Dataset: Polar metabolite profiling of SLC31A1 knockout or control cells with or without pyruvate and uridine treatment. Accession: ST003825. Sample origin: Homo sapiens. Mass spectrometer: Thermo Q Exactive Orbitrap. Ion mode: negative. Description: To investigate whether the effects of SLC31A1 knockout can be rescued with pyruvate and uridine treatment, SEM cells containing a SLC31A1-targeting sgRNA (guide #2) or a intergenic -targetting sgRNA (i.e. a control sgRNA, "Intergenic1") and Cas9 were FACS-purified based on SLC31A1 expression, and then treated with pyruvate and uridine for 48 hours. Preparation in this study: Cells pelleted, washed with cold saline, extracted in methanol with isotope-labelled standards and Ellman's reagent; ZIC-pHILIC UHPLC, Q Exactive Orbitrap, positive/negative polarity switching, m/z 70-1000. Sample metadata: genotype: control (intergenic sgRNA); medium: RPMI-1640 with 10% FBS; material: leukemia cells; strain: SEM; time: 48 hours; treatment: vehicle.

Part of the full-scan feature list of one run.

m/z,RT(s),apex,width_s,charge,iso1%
139.029,251,1.4e6,27,-,-
227.012,251,1.1e6,6,-,-
201.997,252,1.4e6,13,-,-
307.131,254,9.6e5,3,-,-
286.971,254,1.0e6,9,-,-
263.974,255,6.7e5,6,-,-
147.015,255,1.4e6,6,-,-
258.874,255,1.1e6,7,-,-
198.014,258,1.4e6,10,-,-
76.748,258,9.0e5,15,-,-
307.127,260,1.2e6,9,-,-
175.976,260,1.6e6,12,-,-
228.998,260,1.3e6,24,-,-
88.106,261,1.4e6,12,-,-
235.977,261,1.3e6,10,-,-
154.048,263,1.3e6,12,-,-
306.839,263,1.3e6,3,-,-
108.003,266,1.5e6,21,-,-
422.997,267,1.6e6,15,-,-
147.015,267,1.5e6,6,-,-
88.107,269,1.6e6,10,-,-
151.994,269,1.2e6,6,-,-
307.131,272,1.2e6,6,-,-
302.015,276,1.1e6,22,-,-
258.956,277,1.1e6,10,-,-
78.906,278,1.2e6,18,-,-
310.978,279,1.4e6,8,-,-
138.943,279,1.4e6,7,-,-
302.015,285,1.2e6,12,-,-
244.008,285,1.1e6,7,-,-
76.748,287,1.1e6,19,-,-
396.174,289,8.5e5,6,-,-
153.946,291,1.4e6,10,-,-
275.013,291,1.3e6,4,-,-
292.965,291,1.0e6,4,-,-
78.906,293,1.2e6,10,-,-
263.991,297,1.0e6,6,-,-
259.949,297,9.2e5,16,-,-
244.007,297,1.5e6,6,-,-
306.842,301,1.0e6,3,-,-
243.989,304,1.5e6,15,-,-
350.999,306,8.5e5,6,-,-
189.979,306,1.4e6,9,-,-
138.943,306,1.3e6,18,-,-
153.946,306,1.3e6,9,-,-
310.977,307,1.4e6,7,-,-
246.985,307,9.0e5,5,-,-
257.930,308,8.7e5,4,-,-
395.925,310,1.3e6,10,-,-
286.971,310,8.6e5,6,-,-
270.042,312,1.3e6,15,-,-
201.002,313,1.3e6,6,-,-
153.946,313,1.2e6,10,-,-
244.007,313,9.6e5,15,-,-
246.024,315,1.1e6,5,-,-
228.997,315,9.7e5,8,-,-
135.056,316,1.5e6,24,-,-
353.975,316,1.2e6,5,-,-
197.481,316,1.2e6,13,-,-
154.048,316,7.6e5,21,-,-
139.030,316,7.4e5,9,-,-
199.022,318,1.2e6,12,-,-
255.233,318,8.2e5,46,-,-
151.994,318,8.1e5,9,-,-
200.984,318,7.8e5,6,-,-
126.968,319,1.3e6,12,-,-
307.128,319,7.6e5,11,-,-
394.748,322,1.5e6,4,-,-
246.023,322,9.1e5,12,-,-
168.046,324,7.1e5,21,-,-
257.937,325,9.4e5,12,-,-
154.003,325,1.2e6,9,-,-
222.982,325,8.8e5,16,-,-
258.101,326,5.2e5,7,-,-
88.107,327,4.9e5,6,-,-
302.015,327,4.0e5,6,-,-
258.019,328,9.2e5,18,-,-
230.009,328,8.1e5,6,-,-
178.987,328,7.2e5,7,-,-
230.995,328,5.3e5,7,-,-
594.979,329,6.6e5,29,-,-
154.996,330,1.3e6,15,-,-
159.030,330,1.0e6,24,-,-
152.985,330,9.3e5,6,-,-
175.486,330,7.3e5,6,-,-
618.959,330,6.4e5,7,-,-
246.986,330,3.7e5,4,-,-
228.998,330,3.1e5,6,-,-
394.749,331,1.5e6,5,-,-
257.875,331,8.0e5,10,-,-
235.978,331,5.0e5,9,-,-
395.036,332,1.5e6,10,-,-
150.002,333,1.2e6,40,-,-
201.002,333,9.7e5,6,-,-
205.974,333,9.0e5,21,-,-
416.947,333,8.2e5,4,-,-
258.990,333,6.8e5,6,-,-
310.977,333,4.3e5,9,-,-
399.967,333,3.6e5,6,-,-
122.994,333,3.3e5,6,-,-
394.757,334,1.5e6,5,-,-
179.996,334,7.2e5,32,-,-
241.974,334,4.9e5,12,-,-
257.945,335,8.7e5,9,-,-
258.087,335,1.1e6,4,-,-
149.998,335,5.8e5,26,-,-
277.996,337,1.4e6,9,-,-
87.996,337,8.7e5,16,-,-
261.061,337,7.6e5,15,-,-
795.940,337,4.2e5,6,-,-
229.962,340,3.2e5,10,-,-
153.988,340,8.4e5,22,-,-
122.007,340,5.4e5,12,-,-
147.020,340,5.0e5,6,-,-
395.048,341,6.9e5,7,-,-
618.958,341,4.6e5,7,-,-
145.014,341,9.7e5,13,-,-
197.977,341,6.5e5,16,-,-
175.486,341,6.3e5,9,-,-
212.018,341,4.4e5,10,-,-
395.759,341,3.4e5,6,-,-
106.996,343,1.4e6,10,-,-
257.874,343,1.2e6,13,-,-
394.884,343,9.0e5,4,-,-
71.014,343,6.0e5,24,-,-
394.764,344,1.2e6,9,-,-
230.008,344,5.8e5,6,-,-
415.010,344,5.3e5,28,-,-
395.051,345,8.9e5,4,-,-
277.004,345,2.0e5,6,-,-
258.091,346,1.2e6,11,-,-
111.994,346,5.2e5,6,-,-
167.988,346,4.3e5,7,-,-
396.176,346,3.3e5,6,-,-
135.986,347,1.3e6,26,-,-
102.020,347,1.1e6,25,-,-
391.034,347,7.6e5,25,-,-
154.003,347,7.6e5,6,-,-
121.030,347,7.3e5,140,-,-
215.988,347,4.1e5,10,-,-
168.046,347,3.2e5,12,-,-
108.003,349,6.6e5,10,-,-
352.981,349,4.8e5,16,-,-
147.020,349,4.4e5,7,-,-
175.486,349,3.7e5,6,-,-
350.954,350,2.6e5,10,-,-
85.029,350,1.0e6,34,-,-
152.985,350,7.7e5,6,-,-
83.014,350,7.0e5,19,-,-
87.996,350,7.0e5,7,-,-
587.996,350,5.3e5,13,-,-
217.021,350,5.1e5,32,-,-
283.264,350,4.1e5,12,-,-
197.481,350,3.6e5,7,-,-
145.014,352,1.4e6,16,-,-
194.011,352,3.4e5,15,-,-
379.979,352,2.6e5,4,-,-
273.999,352,2.2e5,4,-,-
153.993,353,1.6e6,6,-,-
154.003,353,6.7e5,10,-,-
182.010,353,5.1e5,6,-,-
184.023,353,3.8e5,12,-,-
76.748,353,2.6e5,16,-,-
257.872,355,1.0e6,16,-,-
154.015,355,5.4e5,18,-,-
130.023,355,5.0e5,29,-,-
123.009,355,4.0e5,9,-,-
202.987,355,3.9e5,15,-,-
230.009,355,3.6e5,5,-,-
216.015,355,3.3e5,6,-,-
306.844,356,3.3e5,22,-,-
257.864,356,3.0e5,12,-,-
185.965,356,2.6e5,6,-,-
365.975,358,3.7e5,11,-,-
117.019,359,3.8e5,21,-,-
258.025,359,3.5e5,12,-,-
379.978,359,3.3e5,6,-,-
258.004,360,1.3e6,3,-,-
395.049,360,8.9e5,12,-,-
258.018,360,5.1e5,13,-,-
310.976,360,2.0e5,13,-,-
586.993,360,1.0e6,71,-,-
156.996,360,4.5e5,9,-,-
198.986,360,3.0e5,6,-,-
351.010,360,2.3e5,10,-,-
307.130,360,2.2e5,7,-,-
410.959,360,1.9e5,5,-,-
145.014,362,9.6e5,6,-,-
106.996,362,8.2e5,15,-,-
258.000,362,6.7e5,6,-,-
203.083,362,3.8e5,12,-,-
257.937,362,3.5e5,19,-,-
147.020,362,3.0e5,18,-,-
186.957,363,3.9e5,12,-,-
244.007,363,3.6e5,15,-,-
395.036,365,1.5e6,11,-,-
153.992,365,1.5e6,13,-,-
154.003,365,6.5e5,6,-,-
154.058,365,6.1e5,18,-,-
156.001,365,3.8e5,9,-,-
169.996,365,2.9e5,7,-,-
307.023,366,5.5e5,6,-,-
399.961,366,3.2e5,15,-,-
335.016,366,2.3e5,12,-,-
154.996,366,6.8e5,6,-,-
154.985,368,1.5e6,15,-,-
123.986,368,4.2e5,12,-,-
198.002,368,4.0e5,7,-,-
163.025,368,3.8e5,13,-,-
258.027,368,3.0e5,6,-,-
174.013,368,2.2e5,7,-,-
126.968,369,9.2e5,53,-,-
127.004,369,4.5e5,18,-,-
185.965,369,3.8e5,12,-,-
458.909,370,8.3e5,16,-,-
399.969,370,2.1e5,6,-,-
350.954,370,1.6e5,12,-,-
395.000,371,1.5e6,16,-,-
154.995,371,6.8e5,24,-,-
228.951,371,5.9e5,21,-,-
88.107,371,3.2e5,9,-,-
154.048,371,2.8e5,16,-,-
379.978,372,2.2e5,7,-,-
338.958,372,8.4e5,21,-,-
258.090,372,6.1e5,6,-,-
625.952,372,2.3e5,4,-,-
102.020,374,4.5e5,12,-,-
429.936,375,4.4e5,19,-,-
394.762,375,1.1e6,9,-,-
822.914,375,8.0e5,18,-,-
87.996,375,6.3e5,9,-,-
135.030,375,5.4e5,37,-,-
88.004,375,3.2e5,6,-,-
124.987,375,3.0e5,6,-,-
189.992,375,2.6e5,6,-,-
306.844,375,2.3e5,4,-,-
139.985,377,3.7e5,6,-,-
378.970,377,2.2e5,6,-,-
394.897,378,1.2e6,3,-,-
307.014,378,3.5e5,6,-,-
258.004,379,5.7e5,7,-,-
153.992,380,1.5e6,15,-,-
106.996,380,8.6e5,9,-,-
244.007,380,2.7e5,5,-,-
229.961,381,1.7e5,7,-,-
153.992,381,1.6e6,9,-,-
395.182,381,9.3e5,4,-,-
257.874,381,6.3e5,12,-,-
174.002,381,4.0e5,6,-,-
207.051,381,3.8e5,13,-,-
169.996,381,3.7e5,10,-,-
258.026,381,3.1e5,8,-,-
257.937,381,2.8e5,6,-,-
394.882,382,8.2e5,16,-,-
88.106,383,3.5e5,10,-,-
813.927,383,3.1e5,7,-,-
394.897,384,1.3e6,21,-,-
394.756,384,1.6e6,18,-,-
87.997,384,8.9e5,12,-,-
154.003,384,6.0e5,10,-,-
232.986,384,4.3e5,12,-,-
134.007,384,3.8e5,10,-,-
795.941,384,3.5e5,16,-,-
139.985,384,3.4e5,6,-,-
399.968,384,3.2e5,7,-,-
78.906,384,2.7e5,9,-,-
258.086,384,2.5e5,10,-,-
306.949,385,5.3e5,43,-,-
98.743,386,1.5e6,30,-,-
106.996,386,8.8e5,9,-,-
107.991,386,7.4e5,22,-,-
108.004,386,5.3e5,36,-,-
198.002,386,3.2e5,7,-,-
154.047,386,3.1e5,18,-,-
395.188,387,7.1e5,7,-,-
135.986,387,1.1e6,19,-,-
258.000,387,9.2e5,25,-,-
257.870,387,8.1e5,9,-,-
94.996,387,4.9e5,10,-,-
164.018,387,4.3e5,21,-,-
200.013,387,2.9e5,15,-,-
306.842,387,2.7e5,18,-,-
76.748,387,2.3e5,19,-,-
154.985,389,1.4e6,18,-,-
123.986,389,3.9e5,12,-,-
174.002,389,3.7e5,10,-,-
395.757,389,3.6e5,16,-,-
584.976,389,3.4e5,7,-,-
395.036,390,1.3e6,6,-,-
399.962,390,2.8e5,6,-,-
154.996,390,6.1e5,22,-,-
124.987,390,5.1e5,7,-,-
352.981,390,3.4e5,9,-,-
127.004,390,3.4e5,6,-,-
395.168,392,1.3e6,15,-,-
230.995,392,3.0e5,10,-,-
171.015,393,5.1e5,24,-,-
88.106,393,3.6e5,13,-,-
232.993,393,3.6e5,13,-,-
225.997,393,3.5e5,8,-,-
153.946,393,3.3e5,21,-,-
258.025,393,2.3e5,9,-,-
98.743,396,1.4e6,18,-,-
152.985,396,9.9e5,45,-,-
283.264,396,2.6e5,13,-,-
244.007,396,1.4e5,7,-,-
395.051,399,6.9e5,15,-,-
154.047,399,2.3e5,15,-,-
307.128,399,2.0e5,12,-,-
368.010,399,1.9e5,8,-,-
395.036,400,1.1e6,6,-,-
88.004,400,3.2e5,9,-,-
395.064,402,3.6e5,6,-,-
246.023,402,5.7e5,34,-,-
396.174,402,2.3e5,15,-,-
277.009,402,2.2e5,23,-,-
88.107,402,2.1e5,9,-,-
292.965,402,1.3e5,5,-,-
395.188,403,5.5e5,4,-,-
307.023,403,3.4e5,12,-,-
154.002,403,4.0e5,10,-,-
217.021,405,3.8e5,27,-,-
137.105,405,2.3e5,7,-,-
305.970,405,1.6e5,9,-,-
394.931,406,1.0e6,10,-,-
759.975,406,5.2e5,18,-,-
201.026,406,5.2e5,18,-,-
395.015,406,4.8e5,7,-,-
151.994,406,1.8e5,6,-,-
306.843,406,1.5e5,9,-,-
395.036,408,6.9e5,9,-,-
247.063,408,7.4e5,6,-,-
163.061,408,7.1e5,21,-,-
395.182,408,4.6e5,6,-,-
760.970,408,4.6e5,18,-,-
137.036,408,3.2e5,63,-,-
153.946,408,2.3e5,19,-,-
141.019,408,2.2e5,6,-,-
257.871,408,2.1e5,7,-,-
379.978,408,2.0e5,39,-,-
244.007,408,1.7e5,7,-,-
217.053,408,1.2e5,7,-,-
417.069,409,2.4e5,20,-,-
203.037,409,1.0e6,10,-,-
165.997,409,7.2e5,22,-,-
200.998,409,2.9e5,7,-,-
126.905,409,2.7e5,15,-,-
247.027,409,2.6e5,12,-,-
289.056,409,2.3e5,21,-,-
109.041,409,2.2e5,6,-,-
315.036,409,2.1e5,23,-,-
103.040,409,1.8e5,19,-,-
291.008,409,1.7e5,21,-,-
378.970,409,1.3e5,12,-,-
395.188,411,4.0e5,6,-,-
280.104,411,1.4e5,13,-,-
256.973,411,9.6e4,6,-,-
146.046,411,1.4e6,21,-,-
142.015,411,9.4e5,22,-,-
395.167,411,6.6e5,6,-,-
594.979,411,5.9e5,6,1,35
159.011,411,5.5e5,6,-,-
318.052,411,4.7e5,9,-,-
76.012,411,4.0e5,22,-,-
72.993,411,3.0e5,34,-,-
235.046,411,2.5e5,20,-,-
288.975,411,2.3e5,6,-,-
216.979,411,2.3e5,6,-,-
274.025,411,2.3e5,6,-,-
378.989,411,2.1e5,6,-,-
258.090,411,1.8e5,6,-,-
256.046,411,1.5e5,7,-,-
386.973,411,1.2e5,15,-,-
363.038,412,5.2e5,13,-,-
243.990,412,1.4e5,7,-,-
518.963,412,1.1e5,16,-,-
275.021,412,7.0e5,10,-,-
165.067,412,5.0e5,19,-,-
372.957,412,2.5e5,19,-,-
124.004,412,2.3e5,18,-,-
141.019,412,2.3e5,6,-,-
156.996,412,2.2e5,13,-,-
226.018,412,2.1e5,6,-,-
135.057,412,2.0e5,64,-,-
116.007,412,1.8e5,19,-,-
229.959,412,1.8e5,9,-,-
251.077,412,1.3e5,18,-,-
215.056,412,1.1e5,7,-,-
174.013,414,5.0e5,25,-,-
150.002,414,3.8e5,25,-,-
151.051,414,2.8e5,22,-,-
335.016,414,2.6e5,18,-,-
382.965,414,2.6e5,13,-,-
304.068,414,2.4e5,7,-,-
245.039,414,2.3e5,14,-,-
593.959,414,2.0e5,19,-,-
288.917,414,1.8e5,37,-,-
393.038,414,1.8e5,6,-,-
123.015,414,1.6e5,6,-,-
258.094,414,1.5e5,9,-,-
